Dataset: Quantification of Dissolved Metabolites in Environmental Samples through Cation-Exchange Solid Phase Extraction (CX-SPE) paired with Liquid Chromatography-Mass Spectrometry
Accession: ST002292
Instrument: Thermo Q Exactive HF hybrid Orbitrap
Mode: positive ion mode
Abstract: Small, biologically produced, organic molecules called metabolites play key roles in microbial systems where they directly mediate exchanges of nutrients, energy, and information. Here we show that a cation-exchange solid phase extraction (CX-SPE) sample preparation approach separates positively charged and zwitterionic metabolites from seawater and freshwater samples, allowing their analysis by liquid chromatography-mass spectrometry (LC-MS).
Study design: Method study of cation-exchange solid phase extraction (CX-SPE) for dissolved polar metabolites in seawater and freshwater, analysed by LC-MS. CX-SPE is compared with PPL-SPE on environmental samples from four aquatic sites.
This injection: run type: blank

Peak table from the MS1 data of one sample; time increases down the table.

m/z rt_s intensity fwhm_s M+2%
246.134 441 2.4e4 100 -
317.171 441 2.3e4 12 -
217.089 441 2.2e4 7 -
257.165 441 1.9e4 5 -
160.108 441 1.8e4 11 -
319.054 441 1.6e4 8 -
212.164 441 1.5e4 8 -
371.229 441 1.4e4 8 -
140.034 443 4.0e4 21 -
399.972 443 1.8e4 7 -
126.077 444 4.0e4 33 -
657.254 444 3.9e4 61 -
224.100 444 2.8e4 49 -
120.056 444 2.0e4 7 -
318.170 444 1.8e4 18 -
536.164 444 1.7e4 11 -
462.143 444 1.7e4 11 -
77.039 444 1.6e4 9 -
176.092 444 1.5e4 9 -
421.200 445 9.9e4 128 -
445.667 445 7.1e4 19 -
226.053 445 3.9e4 15 -
590.063 445 3.1e4 41 -
279.159 445 2.4e4 41 -
185.128 445 2.4e4 17 -
312.041 445 2.1e4 53 -
140.071 445 1.8e4 7 -
340.619 445 1.7e4 11 -
94.053 445 1.6e4 11 -
189.020 445 1.4e4 6 -
275.103 446 3.1e4 53 -
207.124 446 2.1e4 14 -
349.994 446 1.9e4 22 -
170.027 446 1.9e4 20 -
138.055 446 1.9e4 21 -
114.055 446 1.9e4 11 -
256.264 447 1.6e4 6 -
164.136 447 1.5e4 6 -
158.118 448 2.5e4 76 -
247.166 448 1.9e4 7 -
523.231 448 1.7e4 6 -
103.956 448 1.6e4 16 -
193.095 449 9.2e4 207 -
230.048 449 8.2e4 13 -
281.149 449 3.3e4 68 -
521.216 449 2.9e4 33 -
229.199 449 2.8e4 7 -
227.183 449 1.8e4 12 -
159.030 449 1.8e4 23 -
195.113 450 3.0e4 90 -
96.058 450 2.9e4 123 -
453.190 450 2.7e4 49 -
430.020 450 2.7e4 39 -
372.961 450 2.6e4 37 -
284.196 450 2.5e4 9 -
142.123 450 2.3e4 18 -
297.160 450 2.2e4 17 -
477.226 450 1.9e4 6 -
78.956 451 2.3e4 61 -
143.118 451 2.1e4 30 -
113.084 451 1.6e4 8 -
227.220 452 3.4e4 12 -
164.107 452 2.1e4 46 -
138.969 452 2.0e4 20 -
218.970 453 5.1e4 9 -
430.058 453 4.1e4 12 -
394.189 453 2.6e4 30 -
215.087 453 2.5e4 33 -
543.155 453 2.2e4 7 -
178.986 453 2.0e4 33 -
489.045 454 7.6e4 14 -
396.169 454 4.5e4 84 -
641.145 454 4.5e4 6 -
291.112 454 3.8e4 11 -
181.140 454 3.0e4 9 -
140.986 454 2.9e4 180 -
108.081 454 2.3e4 7 -
448.164 454 2.1e4 11 -
115.123 454 1.9e4 11 -
180.830 455 3.0e4 13 -
564.258 455 2.4e4 15 -
84.045 455 2.1e4 41 -
439.211 455 5.3e4 21 -
136.994 455 4.4e4 18 -
104.968 455 3.9e4 17 -
106.948 455 3.3e4 12 -
341.103 455 2.6e4 10 -
198.185 455 2.5e4 15 -
466.990 455 2.3e4 42 -
522.247 455 2.3e4 17 -
170.154 455 1.7e4 10 -
150.965 456 4.5e4 7 -
216.124 456 2.5e4 15 -
62.471 456 1.8e4 11 -
397.398 456 1.8e4 25 -
166.975 457 8.6e4 147 -
615.262 457 6.9e4 121 -
385.197 457 3.6e4 162 -
302.305 457 3.5e4 20 -
135.011 457 3.3e4 13 -
